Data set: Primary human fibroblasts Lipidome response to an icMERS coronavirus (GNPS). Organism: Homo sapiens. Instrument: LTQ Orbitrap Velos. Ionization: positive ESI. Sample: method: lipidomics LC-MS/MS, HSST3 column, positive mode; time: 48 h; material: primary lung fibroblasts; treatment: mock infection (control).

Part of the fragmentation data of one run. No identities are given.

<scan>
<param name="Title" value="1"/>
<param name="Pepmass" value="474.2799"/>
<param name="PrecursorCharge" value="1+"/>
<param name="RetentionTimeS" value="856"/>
<mz>457.332 428.453 170.065 288.105 361.263 429.381 316.224</mz>
<abundance>999 129 99 70 57 42 32</abundance>
</scan>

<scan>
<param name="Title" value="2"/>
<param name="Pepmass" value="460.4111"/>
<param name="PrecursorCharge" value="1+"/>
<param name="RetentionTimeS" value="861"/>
<mz>460.411 140.143 348.286 321.275 347.291 209.150 442.365 330.239 273.182 404.206 235.166</mz>
<abundance>999 364 219 193 71 66 43 31 21 11 11</abundance>
</scan>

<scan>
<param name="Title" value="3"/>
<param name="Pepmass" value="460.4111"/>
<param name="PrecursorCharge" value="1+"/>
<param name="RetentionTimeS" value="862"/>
<mz>348.302 442.389 321.324 443.316 140.116 347.352 404.331 415.298 209.143 451.679</mz>
<abundance>999 363 340 175 106 93 53 42 34 33</abundance>
</scan>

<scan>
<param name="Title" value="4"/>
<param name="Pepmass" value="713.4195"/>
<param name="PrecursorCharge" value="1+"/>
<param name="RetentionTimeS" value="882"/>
<mz>216.099 499.343 581.459 298.194 416.271 216.747 538.399 159.014 242.173 695.619 459.399</mz>
<abundance>999 864 526 487 125 89 82 56 41 41 35</abundance>
</scan>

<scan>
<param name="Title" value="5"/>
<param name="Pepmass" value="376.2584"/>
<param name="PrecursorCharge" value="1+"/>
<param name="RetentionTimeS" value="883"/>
<mz>358.300 293.212 359.197 302.268 98.038 340.306 341.242 357.377 209.119</mz>
<abundance>999 224 163 122 63 48 43 34 30</abundance>
</scan>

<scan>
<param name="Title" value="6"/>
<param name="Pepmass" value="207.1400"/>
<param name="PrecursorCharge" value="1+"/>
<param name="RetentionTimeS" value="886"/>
<mz>189.121 151.169 149.125 165.155 163.113 137.164 123.087 101.086 135.175 179.169 109.095 161.203 147.156 121.141 189.979 119.122 105.116</mz>
<abundance>999 602 476 318 285 281 279 233 179 149 139 100 95 64 49 38 32</abundance>
</scan>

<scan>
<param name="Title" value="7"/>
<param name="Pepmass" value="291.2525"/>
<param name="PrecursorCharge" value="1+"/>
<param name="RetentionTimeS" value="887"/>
<mz>273.184 245.189 151.096 203.106 133.086 189.091 135.080 149.059 207.101 193.086 175.111 191.106 255.174 213.090 203.142 189.127 179.070 217.122 217.159 215.143 151.075 161.096 97.101 201.127 221.117 149.096 109.101 167.070 187.111 273.215</mz>
<abundance>999 405 313 292 226 215 180 162 145 128 102 100 94 89 86 83 81 76 60 59 58 45 45 40 39 37 37 36 33 32</abundance>
</scan>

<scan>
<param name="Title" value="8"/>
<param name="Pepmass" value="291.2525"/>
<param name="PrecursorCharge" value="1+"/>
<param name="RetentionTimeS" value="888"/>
<mz>151.090 273.202 133.069 229.175 89.070 245.190 274.027</mz>
<abundance>999 690 203 192 160 61 31</abundance>
</scan>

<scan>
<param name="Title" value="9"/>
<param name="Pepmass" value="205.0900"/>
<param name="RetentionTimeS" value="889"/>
<mz>135.100 149.076 187.185 177.222 163.173 144.943 121.081 147.179 164.044 188.123 151.078 119.081 131.099 121.872 162.193 175.075</mz>
<abundance>999 901 636 450 387 257 206 107 95 75 70 51 46 39 37 34</abundance>
</scan>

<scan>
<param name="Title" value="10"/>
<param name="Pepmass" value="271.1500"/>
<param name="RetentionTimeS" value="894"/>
<mz>165.063 209.108 177.078 89.068 133.079 183.112 227.154 121.048 253.196</mz>
<abundance>999 499 343 283 279 150 104 96 95</abundance>
</scan>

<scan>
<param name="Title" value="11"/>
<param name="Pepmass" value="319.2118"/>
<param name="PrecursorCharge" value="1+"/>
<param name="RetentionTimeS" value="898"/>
<mz>301.207 197.147 263.114 137.106 149.101 179.123 207.087 273.244 135.035 165.040 219.124 191.220 151.146 302.227 261.107 123.059 259.244 283.212 291.265 169.219 235.201 141.072 163.188 217.141 277.294 287.279 243.235 121.119</mz>
<abundance>999 992 611 148 130 128 122 90 75 73 72 70 69 66 65 60 59 56 53 52 46 46 44 43 38 37 33 31</abundance>
</scan>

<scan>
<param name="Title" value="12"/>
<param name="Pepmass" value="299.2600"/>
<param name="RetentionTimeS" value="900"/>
<mz>282.246 281.296 271.318 199.058 243.191 253.262 225.219 177.191 215.162 179.152 229.175 235.117 263.226 255.219 233.227 267.262 193.191 167.187 241.194 135.149 123.026 158.195 217.220 187.176 156.158 231.200 188.983 256.313 239.153 254.163 166.169 283.000 153.113 83.103 246.294 197.199</mz>
<abundance>999 916 912 287 198 188 123 113 93 85 84 76 75 70 60 59 59 59 57 52 49 47 46 44 42 42 42 40 39 38 37 37 36 36 35 35</abundance>
</scan>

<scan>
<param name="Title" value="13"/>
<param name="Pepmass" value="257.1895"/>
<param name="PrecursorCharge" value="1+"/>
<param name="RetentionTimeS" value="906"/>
<mz>239.243 201.156 215.113 211.157 229.261 225.139 183.223 187.230 197.225 173.111 109.058 240.151 169.130 185.236 135.067 95.050 213.264</mz>
<abundance>999 210 159 135 91 89 85 80 68 62 61 58 57 39 32 31 30</abundance>
</scan>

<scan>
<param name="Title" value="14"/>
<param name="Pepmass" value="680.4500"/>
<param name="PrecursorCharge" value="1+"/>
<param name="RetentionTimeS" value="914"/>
<mz>663.496 662.547 235.105 278.280 277.206 550.355 551.385 279.153 322.260 236.102 321.219 323.175 577.453 578.407 280.136 549.333 661.806 191.027 234.257 233.173 237.085 595.427 324.180 209.071 594.451 165.068 281.102 147.029 367.304 255.192 175.055 299.241</mz>
<abundance>999 560 274 263 237 201 187 177 174 165 129 122 108 85 84 64 62 58 55 55 52 51 49 43 43 42 42 41 41 39 36 31</abundance>
</scan>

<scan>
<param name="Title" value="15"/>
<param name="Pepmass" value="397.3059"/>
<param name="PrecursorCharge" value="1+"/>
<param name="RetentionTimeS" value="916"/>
<mz>379.337 365.326 337.322 380.365 351.328 275.195 341.235 378.423 361.336 323.382 253.317 309.298 135.147 149.044 339.416 235.213 299.186 285.267 208.262 163.189 225.244 295.353 271.243 267.157 319.345 338.337 325.348 207.169 197.193 219.263 227.204 255.253 269.307 239.271</mz>
<abundance>999 232 205 142 132 122 116 107 104 92 68 66 66 62 60 53 52 52 49 47 44 44 43 40 37 36 35 34 33 32 32 31 31 30</abundance>
</scan>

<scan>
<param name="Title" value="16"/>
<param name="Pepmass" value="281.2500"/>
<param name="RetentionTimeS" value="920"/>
<mz>263.215 245.170 235.162 223.154 225.112 123.099 264.149 169.092 155.099 151.070 207.104 197.115 179.171 211.209 221.199 165.080 205.177 109.097 137.107 149.111 239.153 183.175</mz>
<abundance>999 288 123 105 79 75 69 56 50 49 47 45 42 39 38 36 35 34 34 33 31 30</abundance>
</scan>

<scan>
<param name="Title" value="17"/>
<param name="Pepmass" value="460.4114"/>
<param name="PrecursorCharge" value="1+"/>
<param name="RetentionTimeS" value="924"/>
<mz>348.348 321.343 404.273 442.359 443.321 140.126 347.343 403.327 445.346 286.208 425.403 349.380</mz>
<abundance>999 351 348 158 139 102 93 90 67 42 41 39</abundance>
</scan>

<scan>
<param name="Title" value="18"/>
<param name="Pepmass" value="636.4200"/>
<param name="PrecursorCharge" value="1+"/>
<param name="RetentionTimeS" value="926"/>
<mz>103.039 104.042 278.219 277.215 279.222 105.043 234.193 233.189 165.091 147.065 121.064 235.196 166.094 147.080 122.068 235.116 133.086</mz>
<abundance>999 215 151 144 99 98 90 88 85 82 76 52 49 48 39 37 36</abundance>
</scan>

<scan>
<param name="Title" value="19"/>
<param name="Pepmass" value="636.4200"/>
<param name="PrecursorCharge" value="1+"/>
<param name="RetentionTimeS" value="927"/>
<mz>619.474 507.326 279.173 235.098 278.213 506.292 323.285 277.190 236.055 524.414 618.626 322.271 321.246 237.082 280.146 281.171 191.049 165.018 233.163 523.457 324.174 505.361 146.968 209.095 166.015</mz>
<abundance>999 372 194 180 172 132 127 125 118 108 106 96 82 76 53 48 46 46 45 42 38 33 32 31 30</abundance>
</scan>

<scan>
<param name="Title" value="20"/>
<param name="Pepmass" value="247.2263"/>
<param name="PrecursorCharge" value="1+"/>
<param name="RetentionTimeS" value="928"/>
<mz>107.063 229.176 89.076 191.115 149.052 177.157 135.060 163.072 125.043 219.192 201.152 151.187 205.139 189.044</mz>
<abundance>999 311 202 140 110 99 80 52 43 42 37 34 33 32</abundance>
</scan>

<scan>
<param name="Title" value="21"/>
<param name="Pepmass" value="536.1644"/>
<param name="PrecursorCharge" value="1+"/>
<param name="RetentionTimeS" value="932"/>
<mz>299.061 281.051 149.045 415.036 344.976 167.055 359.028 221.084 223.063 341.017 239.094 326.965 225.043 147.065</mz>
<abundance>999 587 553 376 246 153 150 102 97 83 65 61 40 39</abundance>
</scan>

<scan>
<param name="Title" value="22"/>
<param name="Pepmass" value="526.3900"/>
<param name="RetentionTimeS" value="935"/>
<mz>385.316 509.446 227.258 508.476 385.927 510.181</mz>
<abundance>999 904 160 149 54 37</abundance>
</scan>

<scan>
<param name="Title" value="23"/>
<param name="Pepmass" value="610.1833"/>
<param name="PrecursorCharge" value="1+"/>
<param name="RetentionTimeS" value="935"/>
<mz>285.009 355.069 221.084 299.061 149.045 227.200 239.094 281.050 400.984 418.994 344.976 266.998 167.055 225.042 415.035 184.072 326.965 268.978</mz>
<abundance>999 838 541 470 467 440 309 266 263 163 142 128 114 79 67 50 45 38</abundance>
</scan>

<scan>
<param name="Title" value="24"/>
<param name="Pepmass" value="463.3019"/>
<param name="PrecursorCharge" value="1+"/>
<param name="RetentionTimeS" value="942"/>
<mz>405.302 445.460 446.253 370.776 376.324 444.436 403.452 431.386 349.399 407.281 427.432 406.230 362.330 389.376 417.422 351.272 227.247 454.785 323.314</mz>
<abundance>999 539 414 232 180 109 76 71 53 49 49 42 40 38 37 37 35 31 31</abundance>
</scan>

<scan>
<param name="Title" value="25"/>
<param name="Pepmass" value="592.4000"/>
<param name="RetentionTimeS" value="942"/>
<mz>103.039 104.042 105.043 121.064 277.216 278.219 165.091 234.193 233.190 279.222 147.065 166.094 122.068 235.196 147.080 184.073</mz>
<abundance>999 205 115 113 113 112 107 102 98 93 60 53 50 49 37 34</abundance>
</scan>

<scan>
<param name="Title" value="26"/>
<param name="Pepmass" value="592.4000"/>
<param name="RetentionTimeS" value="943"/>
<mz>575.434 463.272 462.284 574.451 235.087 279.171 278.192 277.204 322.226 323.222 236.095 321.164 461.249 209.062 210.143 237.076 165.050 280.114 281.103 191.093 166.024 211.161 233.150</mz>
<abundance>999 658 412 244 219 215 163 157 134 127 124 100 96 80 74 73 64 62 49 49 38 38 31</abundance>
</scan>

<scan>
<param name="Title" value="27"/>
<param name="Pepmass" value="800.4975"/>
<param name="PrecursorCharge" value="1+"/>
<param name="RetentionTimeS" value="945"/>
<mz>227.145 783.554 487.398 701.037 531.353 227.822 782.787</mz>
<abundance>999 382 100 91 53 52 49</abundance>
</scan>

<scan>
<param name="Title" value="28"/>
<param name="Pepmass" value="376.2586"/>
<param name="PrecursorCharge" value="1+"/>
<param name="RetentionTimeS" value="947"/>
<mz>291.198 292.197 274.146 358.277 275.163 318.215 293.194 259.144 359.293 319.195 260.164 302.176 317.302 316.327 357.388 332.301 331.248 341.176 191.168 333.324 232.121 209.181 290.164 330.290 233.232 218.132</mz>
<abundance>999 840 643 541 531 337 312 259 200 176 174 134 130 65 63 61 49 45 45 44 43 43 35 35 32 30</abundance>
</scan>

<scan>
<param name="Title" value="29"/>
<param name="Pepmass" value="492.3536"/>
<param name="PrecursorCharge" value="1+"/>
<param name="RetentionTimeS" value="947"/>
<mz>418.221 362.159 363.273 303.181 364.276 375.250 138.049 361.155 417.218 474.284 405.249 364.174 379.271 306.097 393.320 281.195 337.271 363.171 133.086 124.112</mz>
<abundance>999 398 389 318 248 203 201 179 163 110 96 71 44 43 39 38 35 35 31 31</abundance>
</scan>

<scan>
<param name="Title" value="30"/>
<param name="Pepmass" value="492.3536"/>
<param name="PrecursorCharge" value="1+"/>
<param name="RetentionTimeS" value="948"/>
<mz>474.367 405.261 363.319 418.293 436.294 483.748 475.356 364.364 379.275 380.324 435.276 405.902</mz>
<abundance>999 939 231 231 183 128 125 99 64 47 37 34</abundance>
</scan>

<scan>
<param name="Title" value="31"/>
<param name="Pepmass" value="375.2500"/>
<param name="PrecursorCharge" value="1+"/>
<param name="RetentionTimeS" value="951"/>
<mz>291.194 375.250 207.136 318.181 274.167 259.144 332.233 234.123 190.110</mz>
<abundance>999 361 95 88 51 44 41 35 30</abundance>
</scan>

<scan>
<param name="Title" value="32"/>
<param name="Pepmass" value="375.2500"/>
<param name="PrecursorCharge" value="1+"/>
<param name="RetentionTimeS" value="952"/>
<mz>291.203 274.175 259.142 318.207 357.251 317.228 292.132 331.243 290.199 319.192 301.227 330.217 217.098</mz>
<abundance>999 741 294 218 182 178 87 75 46 43 41 34 34</abundance>
</scan>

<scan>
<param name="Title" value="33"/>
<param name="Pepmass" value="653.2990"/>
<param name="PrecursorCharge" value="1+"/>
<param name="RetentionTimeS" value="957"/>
<mz>597.320 635.342 541.281 579.320 581.324</mz>
<abundance>999 329 188 120 81</abundance>
</scan>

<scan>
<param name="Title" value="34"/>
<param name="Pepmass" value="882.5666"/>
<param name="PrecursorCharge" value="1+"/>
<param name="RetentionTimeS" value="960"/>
<mz>750.656 581.465 699.503 668.541 467.438 499.397 385.298 298.191 585.506 865.705 216.073 363.323 821.699 416.347 582.228 864.627 302.241</mz>
<abundance>999 752 495 491 463 435 373 340 236 194 124 73 57 53 50 41 32</abundance>
</scan>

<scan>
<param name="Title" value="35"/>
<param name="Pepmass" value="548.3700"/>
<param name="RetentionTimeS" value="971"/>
<mz>418.285 531.446 419.297 530.458 417.286 505.321 235.155 278.263 277.228 236.158 165.091 279.250 322.302 209.132 210.119 166.142 323.308 237.121 321.306 254.202 253.098 280.185 435.399 487.351 191.207 147.057 298.193 529.498 121.084</mz>
<abundance>999 738 674 570 390 379 205 186 151 147 118 116 105 77 64 61 58 58 54 49 48 48 47 40 37 36 36 34 30</abundance>
</scan>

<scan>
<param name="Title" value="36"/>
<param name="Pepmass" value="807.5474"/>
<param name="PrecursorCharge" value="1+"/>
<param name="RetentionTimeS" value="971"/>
<mz>647.426 563.368 665.436 731.482 749.494 581.378 591.365 184.073 675.422 807.555 629.414</mz>
<abundance>999 295 278 167 144 48 42 35 31 30 30</abundance>
</scan>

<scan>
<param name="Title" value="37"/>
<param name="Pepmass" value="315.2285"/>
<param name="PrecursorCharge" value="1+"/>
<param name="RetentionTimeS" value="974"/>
<mz>297.233 259.191 298.278 245.138 231.170 148.971 273.172 271.206 279.107 241.210 254.280 215.160 255.211 257.258 296.350 203.206 269.233 287.243 189.013 149.897 133.145 151.051 191.231 227.119 217.113 229.173 177.059 185.145 272.205 283.319 165.098 187.130 286.334 219.168 269.986</mz>
<abundance>999 287 283 246 201 163 135 119 114 107 106 96 90 88 88 77 70 63 57 54 53 47 45 45 44 44 43 37 36 34 34 34 34 31 30</abundance>
</scan>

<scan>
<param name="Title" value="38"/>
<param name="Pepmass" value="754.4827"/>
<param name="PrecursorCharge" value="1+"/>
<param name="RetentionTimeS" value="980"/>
<mz>371.264 453.331 654.506 385.301 467.428 184.156 707.580 302.328 614.459 324.338 202.105 736.655 737.694 585.488 424.414 397.307 655.624</mz>
<abundance>999 913 855 355 324 290 241 114 91 91 86 77 45 38 32 30 30</abundance>
</scan>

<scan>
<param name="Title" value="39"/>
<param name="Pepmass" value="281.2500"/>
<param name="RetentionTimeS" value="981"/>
<mz>263.236 245.212 235.214 264.158 169.072 223.214 225.183 115.018 179.146 207.150 151.132 123.083</mz>
<abundance>999 214 147 84 64 57 50 47 41 36 32 30</abundance>
</scan>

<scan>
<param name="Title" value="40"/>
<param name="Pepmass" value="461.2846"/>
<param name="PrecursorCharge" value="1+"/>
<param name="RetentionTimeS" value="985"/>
<mz>348.315 443.408 405.307 349.356 321.214 339.233 444.354 387.197 403.146 140.144 347.379 401.218 335.348 425.478 322.379 404.450 419.263 227.195 415.230 429.332 341.166 442.375 389.323 331.374 211.153 279.247 275.274 385.306 149.073</mz>
<abundance>999 709 381 318 291 196 165 151 142 126 118 101 84 80 76 76 70 70 67 66 60 58 40 34 33 33 32 32 30</abundance>
</scan>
